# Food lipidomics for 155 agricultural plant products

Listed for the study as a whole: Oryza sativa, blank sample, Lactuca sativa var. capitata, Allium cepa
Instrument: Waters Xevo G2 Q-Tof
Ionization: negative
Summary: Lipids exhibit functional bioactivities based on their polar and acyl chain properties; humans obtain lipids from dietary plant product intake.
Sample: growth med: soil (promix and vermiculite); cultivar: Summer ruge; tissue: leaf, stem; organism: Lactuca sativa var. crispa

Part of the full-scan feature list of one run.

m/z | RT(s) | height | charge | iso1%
112.998 | 589 | 1.7e2 | - | -
756.444 | 589 | 2.9e2 | - | -
106.042 | 589 | 2.3e2 | - | -
137.037 | 589 | 1.6e2 | - | -
144.882 | 589 | 3.4e2 | - | -
123.053 | 589 | 1.7e2 | - | -
699.507 | 590 | 1.9e2 | - | -
937.540 | 590 | 2.2e2 | - | -
673.465 | 590 | 4.8e2 | - | -
694.444 | 590 | 4.3e2 | - | -
199.803 | 590 | 2.2e2 | - | -
754.433 | 590 | 1.9e2 | - | -
182.836 | 591 | 2.4e2 | - | -
791.421 | 591 | 3.0e2 | - | -
692.435 | 591 | 1.8e2 | - | -
769.437 | 591 | 1.6e2 | - | -
139.007 | 591 | 1.8e2 | - | -
127.053 | 591 | 2.8e2 | - | -
137.010 | 591 | 2.4e2 | - | -
146.966 | 591 | 1.9e2 | - | -
195.808 | 592 | 2.8e2 | - | -
734.467 | 592 | 2.6e2 | - | -
674.698 | 592 | 1.7e2 | - | -
197.807 | 593 | 3.1e2 | - | -
322.710 | 593 | 2.2e2 | - | -
699.494 | 593 | 2.2e2 | - | -
142.884 | 593 | 2.0e2 | - | -
672.471 | 593 | 5.7e2 | - | -
755.430 | 593 | 3.0e2 | - | -
761.439 | 593 | 2.4e2 | - | -
112.999 | 593 | 1.7e2 | - | -
144.878 | 594 | 6.7e2 | - | -
756.445 | 594 | 2.7e2 | - | -
673.479 | 594 | 4.0e2 | - | -
938.532 | 594 | 4.0e2 | - | -
670.455 | 594 | 2.8e2 | - | -
195.814 | 594 | 2.0e2 | - | -
813.382 | 594 | 1.8e2 | - | -
137.015 | 594 | 1.7e2 | - | -
696.472 | 595 | 7.1e2 | - | -
739.460 | 595 | 1.7e2 | - | -
691.440 | 595 | 2.7e2 | - | -
697.472 | 596 | 2.9e2 | - | -
322.717 | 596 | 3.7e2 | - | -
673.468 | 596 | 3.3e2 | - | -
187.942 | 596 | 1.8e2 | - | -
767.430 | 596 | 1.8e2 | - | -
127.049 | 597 | 1.6e2 | - | -
694.454 | 597 | 6.6e2 | - | -
670.455 | 597 | 4.4e2 | - | -
697.487 | 597 | 3.3e2 | - | -
320.724 | 597 | 2.5e2 | - | -
146.965 | 597 | 1.6e2 | - | -
937.530 | 597 | 2.6e2 | - | -
216.909 | 597 | 2.0e2 | - | -
734.454 | 597 | 2.6e2 | - | -
699.488 | 597 | 2.4e2 | - | -
148.050 | 598 | 2.4e2 | - | -
322.717 | 598 | 3.6e2 | - | -
106.044 | 598 | 2.6e2 | - | -
113.000 | 598 | 2.4e2 | - | -
670.446 | 599 | 2.3e2 | - | -
123.060 | 599 | 2.2e2 | - | -
485.289 | 599 | 1.9e2 | - | -
696.472 | 600 | 5.0e2 | - | -
197.808 | 600 | 3.0e2 | - | -
134.035 | 600 | 2.5e2 | - | -
669.458 | 600 | 4.7e2 | - | -
691.447 | 600 | 2.0e2 | - | -
142.884 | 600 | 2.4e2 | - | -
697.477 | 600 | 5.1e2 | - | -
1473.950 | 600 | 2.4e2 | - | -
324.709 | 600 | 2.1e2 | - | -
195.813 | 601 | 1.9e2 | - | -
691.434 | 601 | 4.2e2 | - | -
146.972 | 601 | 2.2e2 | - | -
815.414 | 601 | 1.5e2 | - | -
791.408 | 601 | 2.2e2 | - | -
320.723 | 601 | 2.1e2 | - | -
754.425 | 602 | 2.7e2 | - | -
698.488 | 602 | 2.1e2 | - | -
139.005 | 602 | 1.7e2 | - | -
324.707 | 602 | 1.6e2 | - | -
758.463 | 603 | 2.6e2 | - | -
730.439 | 603 | 2.0e2 | - | -
791.423 | 603 | 1.5e2 | - | -
182.837 | 603 | 2.2e2 | - | -
729.434 | 603 | 2.0e2 | - | -
127.055 | 603 | 2.4e2 | - | -
106.042 | 604 | 2.8e2 | - | -
952.516 | 604 | 1.9e2 | - | -
937.538 | 604 | 2.6e2 | 1 | 64
199.805 | 604 | 1.8e2 | - | -
139.006 | 604 | 2.2e2 | - | -
134.037 | 605 | 2.1e2 | - | -
320.721 | 605 | 2.4e2 | - | -
181.939 | 605 | 1.6e2 | - | -
138.020 | 605 | 1.6e2 | - | -
697.482 | 606 | 4.9e2 | 1 | 30
201.963 | 606 | 1.9e2 | - | -
753.414 | 606 | 1.7e2 | - | -
694.440 | 606 | 4.3e2 | - | -
123.058 | 606 | 2.4e2 | - | -
938.512 | 606 | 2.1e2 | - | -
197.809 | 606 | 2.0e2 | - | -
699.494 | 606 | 1.6e2 | - | -
756.470 | 607 | 2.1e2 | - | -
195.819 | 607 | 1.5e2 | - | -
691.438 | 607 | 3.7e2 | - | -
758.475 | 607 | 1.8e2 | - | -
754.419 | 607 | 1.7e2 | - | -
813.389 | 607 | 1.6e2 | - | -
324.715 | 608 | 2.7e2 | - | -
134.037 | 608 | 3.1e2 | - | -
734.457 | 608 | 2.5e2 | - | -
219.846 | 608 | 2.5e2 | - | -
106.043 | 609 | 2.6e2 | - | -
162.843 | 609 | 1.8e2 | - | -
197.812 | 609 | 3.0e2 | - | -
951.505 | 609 | 1.8e2 | - | -
109.040 | 609 | 5.5e2 | - | -
182.840 | 610 | 3.4e2 | - | -
160.844 | 610 | 2.2e2 | - | -
146.969 | 610 | 1.8e2 | - | -
195.811 | 610 | 4.8e2 | - | -
697.471 | 610 | 2.8e2 | - | -
123.058 | 611 | 2.3e2 | - | -
142.884 | 611 | 3.6e2 | - | -
937.519 | 611 | 3.5e2 | - | -
320.718 | 611 | 2.8e2 | - | -
139.009 | 611 | 2.0e2 | - | -
1221.016 | 611 | 1.7e2 | - | -
700.511 | 611 | 3.3e2 | - | -
199.810 | 612 | 2.2e2 | - | -
187.942 | 612 | 2.0e2 | - | -
322.710 | 612 | 1.6e2 | - | -
120.055 | 612 | 1.9e2 | - | -
691.418 | 612 | 2.5e2 | - | -
136.053 | 612 | 2.0e2 | - | -
734.453 | 612 | 1.7e2 | - | -
696.467 | 613 | 7.0e2 | - | -
669.457 | 613 | 6.4e2 | - | -
672.473 | 613 | 6.0e2 | - | -
197.811 | 613 | 3.0e2 | - | -
127.054 | 613 | 1.9e2 | - | -
139.007 | 614 | 1.9e2 | - | -
324.717 | 614 | 1.6e2 | - | -
144.886 | 614 | 3.1e2 | - | -
142.884 | 614 | 2.6e2 | - | -
769.422 | 614 | 1.8e2 | - | -
793.439 | 614 | 1.6e2 | - | -
701.716 | 615 | 2.3e2 | - | -
127.049 | 615 | 2.0e2 | - | -
672.463 | 615 | 5.8e2 | - | -
698.482 | 615 | 2.5e2 | - | -
691.431 | 615 | 2.4e2 | 1 | 68
670.453 | 615 | 2.7e2 | - | -
734.454 | 615 | 1.6e2 | - | -
187.941 | 616 | 1.6e2 | - | -
144.882 | 616 | 3.1e2 | - | -
120.055 | 616 | 1.6e2 | - | -
734.467 | 617 | 2.8e2 | - | -
673.478 | 617 | 2.6e2 | - | -
793.423 | 617 | 2.2e2 | - | -
485.285 | 617 | 2.0e2 | - | -
697.468 | 618 | 4.0e2 | - | -
938.549 | 618 | 2.7e2 | - | -
142.883 | 618 | 2.6e2 | - | -
691.440 | 618 | 2.2e2 | - | -
937.518 | 619 | 3.6e2 | - | -
146.964 | 619 | 3.6e2 | - | -
324.714 | 619 | 2.5e2 | - | -
106.042 | 619 | 3.5e2 | - | -
756.441 | 620 | 4.1e2 | - | -
673.477 | 620 | 2.5e2 | - | -
136.054 | 620 | 4.4e2 | - | -
180.836 | 620 | 6.8e2 | - | -
691.428 | 620 | 2.8e2 | - | -
123.057 | 620 | 1.6e2 | - | -
146.879 | 620 | 1.5e2 | - | -
780.416 | 621 | 2.6e2 | - | -
778.436 | 621 | 1.7e2 | - | -
699.484 | 621 | 2.4e2 | - | -
195.809 | 621 | 2.0e2 | - | -
670.456 | 621 | 5.3e2 | - | -
139.008 | 621 | 2.1e2 | - | -
791.413 | 621 | 1.9e2 | - | -
144.886 | 622 | 2.1e2 | - | -
753.437 | 622 | 1.5e2 | - | -
694.450 | 623 | 5.2e2 | - | -
136.048 | 623 | 2.4e2 | - | -
769.405 | 623 | 1.9e2 | - | -
793.424 | 624 | 1.8e2 | - | -
197.804 | 624 | 1.5e2 | - | -
146.970 | 624 | 3.2e2 | - | -
698.485 | 624 | 1.9e2 | - | -
951.533 | 624 | 2.0e2 | - | -
937.523 | 625 | 2.4e2 | - | -
109.038 | 625 | 5.7e2 | - | -
699.505 | 625 | 2.8e2 | - | -
